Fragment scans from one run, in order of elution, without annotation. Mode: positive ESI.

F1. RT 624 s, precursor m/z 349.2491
> 50 %	129.991; 140.101; 142.081; 200.232; 347.130; 347.293

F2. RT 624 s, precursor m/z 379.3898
> 50 %	170.069; 175.957; 188.904; 226.947; 242.932; 243.938; 262.902; 337.116; 357.103; 363.349; 375.283
15–50 %	377.164

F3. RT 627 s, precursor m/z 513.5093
> 50 %	107.965; 226.952; 243.941; 472.111
15–50 %	158.965; 174.154; 233.848; 242.918; 271.895; 306.893; 308.897; 327.205; 346.315; 365.214; 376.904; 377.105; 379.919; 409.137; 417.254; 434.259; 437.441; 466.267; 474.453; 475.455; 478.283; 487.830; 503.806; 510.345; 510.532; 510.852; 511.333; 511.373

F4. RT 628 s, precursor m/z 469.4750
> 50 %	172.115; 427.274; 466.529; 467.536
15–50 %	117.049; 133.083; 185.119; 199.076; 203.038; 217.110; 226.078; 226.952; 242.278; 265.961; 266.960; 298.309; 331.180; 395.168; 429.283; 465.455; 466.823; 467.260; 467.307; 467.376

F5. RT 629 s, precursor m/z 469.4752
> 50 %	116.055; 172.116; 265.963; 466.532
15–50 %	129.987; 151.078; 197.967; 206.089; 207.067; 261.887; 265.888; 266.973; 268.976; 272.318; 320.866; 332.184; 333.956; 356.235; 387.210; 405.142; 427.303; 428.288; 434.272; 465.949; 466.349; 467.243; 467.302; 467.339; 467.380; 467.539; 467.811

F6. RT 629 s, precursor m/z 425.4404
> 50 %	64.887; 423.225
15–50 %	158.149; 184.978; 185.078; 189.019; 238.133; 245.067; 301.144; 313.136; 335.164; 357.143; 367.030; 423.049; 423.267; 423.300; 423.783

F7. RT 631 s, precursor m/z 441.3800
> 50 %	170.089; 371.164; 438.239; 439.238; 439.330
15–50 %	175.022; 191.999; 217.113; 240.908; 258.030; 260.896; 304.971; 306.901; 331.177; 353.237; 356.201; 438.525

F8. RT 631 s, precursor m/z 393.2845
> 50 %	149.023; 150.026; 158.074; 158.966; 184.883; 226.956; 265.956; 324.978; 354.191; 391.182
15–50 %	227.193; 294.943; 391.229

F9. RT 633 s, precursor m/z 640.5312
> 50 %	155.071; 226.953; 283.260; 284.259; 570.320
15–50 %	90.979; 158.968; 161.095; 178.992; 216.093; 256.961; 269.142; 294.933; 305.002; 351.104; 362.922; 374.890; 388.891; 440.927; 453.292; 493.241; 504.923; 524.482; 548.427; 569.332; 571.312; 573.206; 573.611; 604.918; 610.455; 626.005; 634.562; 636.564; 637.435; 637.588; 638.597

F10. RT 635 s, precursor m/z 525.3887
> 50 %	522.599; 523.605
15–50 %	184.886; 232.979; 237.097; 276.144; 309.156; 318.148; 329.824; 375.210; 457.332; 491.282; 521.592; 522.675; 523.800
4–15 %	108.079; 122.095; 134.090; 142.058; 185.897; 191.186; 207.093; 226.947; 278.895; 282.315; 287.700; 322.275; 325.060; 327.202; 349.154; 437.912; 455.295; 459.030; 490.823; 511.459; 522.975

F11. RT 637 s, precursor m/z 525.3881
> 50 %	522.595; 523.599
15–50 %	184.886; 226.953; 251.028; 271.321; 321.865; 388.859; 523.286
4–15 %	129.975; 236.983; 252.869; 270.313; 273.252; 325.933; 333.113; 359.133; 390.235; 441.308; 442.182; 468.478; 481.116; 522.353; 523.381; 523.417; 523.700; 523.841

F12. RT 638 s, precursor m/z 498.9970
> 50 %	226.952
15–50 %	158.961; 495.574
4–15 %	175.066; 175.950; 184.883; 225.155; 237.103; 284.174; 294.944; 348.793; 359.208; 362.923; 364.063; 365.111; 399.153; 415.196; 429.174; 430.920; 434.222; 441.297; 452.483; 453.488; 455.309; 458.940; 463.268; 464.284; 472.994; 485.333; 495.842; 496.269; 496.340; 496.571; 497.225; 497.267; 497.316

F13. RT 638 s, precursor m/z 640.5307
> 50 %	148.982; 158.966; 200.957; 217.078; 226.944; 227.079; 243.180; 244.096; 266.067; 283.258; 286.880; 311.297; 318.876; 371.177; 391.187; 400.267; 403.322; 407.328; 420.872; 442.860; 465.335; 475.268; 478.540; 502.925; 515.901; 557.256; 559.536; 569.316; 575.286; 578.397; 593.327; 611.425; 635.902; 637.438; 637.473; 637.971

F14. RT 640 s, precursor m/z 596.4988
> 50 %	593.412
15–50 %	155.066; 156.071; 185.883; 226.951; 230.114; 240.266; 252.872; 255.292; 270.967; 281.049; 331.170; 335.037; 362.913; 362.939; 365.191; 390.856; 395.057; 403.834; 430.913; 441.291; 458.949; 474.258; 481.274; 486.785; 492.522; 493.574; 500.209; 510.263; 511.302; 526.289; 532.699; 566.889; 584.217; 594.403; 594.646

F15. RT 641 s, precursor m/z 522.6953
> 50 %	520.401
15–50 %	108.089; 134.093; 139.109; 149.019; 177.115; 178.051; 184.888; 191.109; 201.033; 208.070; 215.130; 225.125; 226.950; 252.883; 268.298; 278.136; 279.134; 296.161; 297.159; 320.864; 339.326; 341.180; 385.900; 423.251; 436.219; 440.155; 454.132; 455.269; 456.840; 457.356; 488.899; 503.304; 520.049; 520.285; 520.579

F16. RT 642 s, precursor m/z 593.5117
> 50 %	173.078; 591.386
15–50 %	90.986; 195.070; 213.072; 388.847; 525.295; 584.352; 590.447
4–15 %	156.099; 158.966; 172.068; 174.081; 243.129; 265.970; 291.241; 320.858; 325.018; 341.942; 377.229; 388.946; 411.286; 421.256; 442.300; 442.827; 456.834; 490.524; 527.875; 534.382; 535.395; 544.540; 555.816; 562.360; 563.857; 576.376; 591.198

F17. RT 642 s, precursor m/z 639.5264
> 50 %	226.949; 283.264; 362.933; 375.195; 569.312
15–50 %	158.967; 166.931; 184.887; 205.091; 206.166; 213.077; 223.129; 233.164; 255.240; 284.288; 289.160; 300.962; 355.384; 363.931; 401.953; 411.334; 430.910; 431.908; 441.294; 505.493; 550.757; 553.290; 563.314; 572.275; 603.423; 603.932; 616.337; 619.408; 636.390; 636.937; 637.872

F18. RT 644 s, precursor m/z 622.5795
> 50 %	147.078; 236.933; 241.079; 261.154; 352.900; 404.904; 620.398; 620.448; 620.912
15–50 %	123.115; 139.067; 161.129; 174.957; 205.137; 226.951; 270.979; 272.149; 294.935; 308.881; 362.949; 387.780; 393.159; 419.047; 551.319; 553.303; 556.231; 595.406; 619.459

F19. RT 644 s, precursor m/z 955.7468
> 50 %	362.938; 430.914
15–50 %	158.967; 199.994; 211.073; 226.951; 228.952; 252.877; 259.937; 261.106; 261.930; 265.958; 270.979; 434.278; 469.415; 481.189; 484.963; 488.870; 502.881; 516.012; 537.615; 539.414; 540.477; 541.426; 541.496; 542.357; 550.749; 566.816; 584.917; 651.870; 719.875; 828.940; 843.653; 896.599; 900.055; 917.016

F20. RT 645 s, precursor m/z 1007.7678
> 50 %	939.595; 940.597
15–50 %	941.598
4–15 %	226.956; 942.607
≤ 4 %	248.209; 256.962; 265.960; 301.192; 312.909; 333.140; 339.127; 379.921; 429.181; 441.251; 441.308; 498.917; 538.809; 586.400; 587.499; 594.392; 594.887; 631.382; 661.393; 662.393; 734.922; 894.970; 938.605; 939.153; 940.248; 940.747; 941.789; 943.446; 943.610; 944.990; 945.199

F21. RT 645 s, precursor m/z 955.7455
> 50 %	226.956; 243.942; 265.958; 292.888; 534.485; 536.617; 541.499; 583.878; 691.449; 819.560; 877.307; 900.329; 905.986
15–50 %	214.973; 227.959; 257.109; 312.015; 352.910; 428.950; 595.339; 644.898; 774.849; 899.610; 899.667; 953.652

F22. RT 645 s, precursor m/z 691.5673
> 50 %	251.093
15–50 %	205.084; 233.083; 271.081; 311.293; 579.307; 689.483
4–15 %	107.974; 145.103; 184.887; 200.949; 206.098; 207.111; 223.108; 226.952; 269.103; 270.105; 284.155; 309.276; 310.085; 314.900; 325.157; 344.926; 386.895; 519.293; 521.316; 556.869; 576.340; 577.375; 631.414; 634.656; 668.120; 688.486; 689.139; 689.405; 689.933

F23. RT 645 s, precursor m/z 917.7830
> 50 %	415.175; 471.238; 527.303; 749.429
15–50 %	149.059; 416.178; 472.240; 528.304; 529.305; 583.369; 619.284; 693.362; 694.353; 731.417; 732.422; 750.429; 751.435
4–15 %	107.047; 163.115; 226.948; 226.993; 287.165; 351.218; 397.170; 473.238; 530.926; 564.234; 637.306; 648.597; 675.357; 702.878; 731.506; 733.421; 752.427; 805.484; 861.552

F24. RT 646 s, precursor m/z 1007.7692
> 50 %	939.594
15–50 %	940.606
4–15 %	151.138; 194.112; 216.923; 217.105; 226.951; 243.945; 256.965; 265.963; 268.042; 362.930; 371.157; 418.941; 432.952; 449.136; 469.924; 488.888; 511.340; 524.821; 530.976; 566.882; 574.912; 587.565; 669.000; 691.430; 718.764; 893.821; 939.713; 940.195; 941.605; 941.685; 941.729; 942.591; 959.605; 1003.670

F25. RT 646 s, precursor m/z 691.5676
> 50 %	187.072; 205.087; 226.952; 251.091; 252.099; 271.082; 459.275; 519.292; 688.469; 689.511
15–50 %	163.118; 178.084; 184.890; 206.089; 221.984; 223.092; 233.079; 234.090; 265.964; 269.104; 269.226; 272.101; 278.153; 284.823; 294.935; 311.304; 325.163; 330.248; 472.909; 475.010; 486.897; 523.260; 579.336; 611.512; 631.424; 689.429

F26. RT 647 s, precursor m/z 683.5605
> 50 %	129.980; 133.095; 158.964; 178.116; 205.082; 216.926; 226.956; 227.203; 228.970; 242.927; 245.125; 252.984; 265.098; 268.123; 316.166; 319.152; 325.151; 342.963; 352.898; 463.305; 481.267; 566.967; 583.498; 589.299; 591.470; 592.104; 599.336; 599.472; 600.871; 601.266; 639.357; 641.557; 663.453; 680.436; 681.442; 683.568

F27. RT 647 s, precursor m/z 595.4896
> 50 %	320.871; 362.926; 395.894; 456.832; 458.947; 470.960; 509.271; 525.287; 593.391
15–50 %	125.099; 173.076; 213.083; 221.081; 226.953; 227.125; 254.138; 254.884; 283.263; 297.287; 306.905; 312.324; 315.158; 393.202; 430.911; 441.300; 457.831; 464.516; 471.275; 485.853; 501.792; 513.245; 515.452; 539.603; 542.274; 557.494; 588.899

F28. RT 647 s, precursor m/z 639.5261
> 50 %	158.962; 283.261; 311.310; 569.318
15–50 %	152.010; 162.090; 171.055; 173.156; 197.973; 226.954; 227.947; 231.197; 239.943; 248.131; 286.949; 352.910; 362.927; 365.014; 371.157; 401.954; 419.295; 430.911; 435.984; 438.280; 438.964; 500.959; 504.913; 507.119; 569.443; 570.313; 572.937; 599.350; 611.404; 622.400; 637.326; 639.523

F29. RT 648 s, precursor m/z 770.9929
> 50 %	226.953
15–50 %	158.961; 227.956; 362.927; 430.915; 498.905; 566.879; 634.875; 702.867
4–15 %	197.979; 216.924; 291.898; 295.195; 325.087; 329.204; 353.209; 363.924; 398.253; 409.916; 441.293; 443.851; 469.943; 499.918; 517.428; 581.371; 615.850; 636.397; 639.880; 704.877; 712.472; 714.489; 759.825; 766.540; 767.548; 769.166; 769.452

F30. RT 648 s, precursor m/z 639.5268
> 50 %	151.145; 175.033; 214.148; 226.953; 227.023; 232.895; 234.897; 244.764; 265.961; 283.264; 284.263; 292.960; 307.107; 327.142; 330.249; 362.921; 393.206; 406.134; 442.314; 466.209; 469.942; 485.993; 490.266; 503.126; 507.141; 507.232; 534.200; 554.301; 569.317; 583.888; 606.391; 629.958; 636.457; 637.537
15–50 %	311.296; 637.424

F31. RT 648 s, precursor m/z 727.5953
> 50 %	129.989; 158.967; 184.888; 226.955; 238.915; 280.914; 287.151; 295.161; 306.184; 311.309; 320.865; 353.845; 362.964; 479.209; 521.864; 592.821; 607.891; 685.425; 686.440; 687.456; 689.970; 725.620
15–50 %	228.955; 243.939; 252.877; 298.916; 305.171; 362.915; 385.167; 385.937; 476.951; 539.077; 599.706; 651.317; 725.448; 725.539

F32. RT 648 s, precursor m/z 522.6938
> 50 %	108.083; 112.077; 163.097; 184.890; 219.159; 226.963; 243.119; 249.917; 250.147; 261.132; 268.303; 283.284; 298.348; 302.175; 366.921; 387.169; 388.850; 437.502; 441.290; 441.327; 455.317; 456.146; 486.291; 505.360; 507.294; 512.970; 519.303; 519.843; 519.875; 520.585
15–50 %	182.896; 185.884; 270.268; 317.838; 424.490; 442.300

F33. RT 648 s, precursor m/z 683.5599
> 50 %	130.964; 158.966; 159.075; 169.085; 188.075; 223.095; 226.953; 243.939; 244.143; 251.092; 252.096; 261.151; 267.124; 276.953; 288.123; 309.150; 329.244; 349.089; 357.278; 385.191; 437.240; 460.239; 474.924; 479.850; 494.360; 515.877; 551.338; 554.374; 559.379; 569.890; 628.443; 651.880; 658.757; 664.450; 680.495; 681.417

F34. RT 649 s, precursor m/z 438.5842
> 50 %	155.032; 167.014; 200.958; 214.252; 253.884; 287.938; 300.967; 315.160; 316.113; 317.087; 371.166; 373.437; 419.989; 420.152; 436.230; 437.007
15–50 %	158.962; 184.887; 226.948; 232.895; 232.974; 244.848; 317.214; 371.199; 372.961; 379.921; 400.305; 435.208; 436.292

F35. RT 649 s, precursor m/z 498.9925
> 50 %	226.951; 362.922
15–50 %	158.963; 294.938; 455.307; 496.347; 497.339
4–15 %	90.974; 175.008; 182.891; 219.779; 226.918; 232.088; 250.875; 265.977; 296.879; 296.948; 298.912; 315.171; 320.861; 367.097; 388.856; 400.026; 422.468; 430.919; 431.897; 432.030; 433.756; 434.283; 441.296; 456.328; 458.973; 463.785; 472.265; 497.314; 497.332

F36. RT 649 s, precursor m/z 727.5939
> 50 %	129.987; 158.962; 213.101; 226.950; 252.876; 286.306; 352.880; 441.285; 454.853; 458.943; 461.316; 524.828; 560.359; 657.379; 725.498
15–50 %	133.091; 180.068; 184.893; 189.077; 216.927; 265.971; 277.145; 287.216; 294.932; 309.241; 311.193; 311.271; 347.210; 383.210; 413.049; 430.963; 434.519; 437.190; 545.346; 656.476; 724.527

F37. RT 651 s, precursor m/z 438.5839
> 50 %	165.009; 186.223; 212.248; 214.260; 226.948; 227.203; 232.133; 235.908; 240.273; 275.075; 286.296; 301.145; 302.899; 315.163; 334.165; 371.169; 372.177; 374.241; 418.347; 436.786

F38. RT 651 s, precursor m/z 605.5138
> 50 %	158.967; 179.068; 183.068; 226.954; 336.927; 401.932; 493.276; 541.889; 603.414
15–50 %	128.950; 150.124; 156.986; 197.078; 200.955; 214.142; 225.073; 226.083; 227.083; 230.922; 298.967; 333.947; 335.141; 335.290; 350.186; 362.915; 381.155; 394.462; 449.157; 463.305; 473.109; 474.932; 494.284; 494.806; 535.267; 549.363; 575.518

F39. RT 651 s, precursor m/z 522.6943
> 50 %	103.048; 163.095; 173.124; 226.951; 234.117; 237.981; 251.016; 270.311; 320.859; 388.870; 398.833; 441.291; 453.177; 455.311; 456.843; 485.291; 487.301; 488.325; 518.846; 519.353; 520.315; 520.589
15–50 %	184.888; 184.987; 252.880; 277.907; 319.934; 353.153; 442.313; 447.270; 456.306; 463.292; 464.505; 475.900; 520.156; 520.352

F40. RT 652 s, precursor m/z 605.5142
> 50 %	265.963; 493.278; 494.281
15–50 %	129.984; 150.126; 151.070; 153.054; 158.962; 173.084; 184.890; 207.064; 208.068; 214.151; 225.074; 227.081; 247.053; 255.137; 268.217; 282.319; 300.993; 362.916; 364.144; 382.146; 385.217; 420.215; 434.269; 441.305; 464.496; 469.915; 545.370; 546.369; 555.836; 590.623; 601.876; 603.379; 603.439

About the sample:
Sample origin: Cyanobacteria
Instrument: maXis
Preparation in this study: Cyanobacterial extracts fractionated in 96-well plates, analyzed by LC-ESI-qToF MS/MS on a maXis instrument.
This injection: method: LC-ESI-qToF MS/MS, maXis
Title: Cyanobacteria
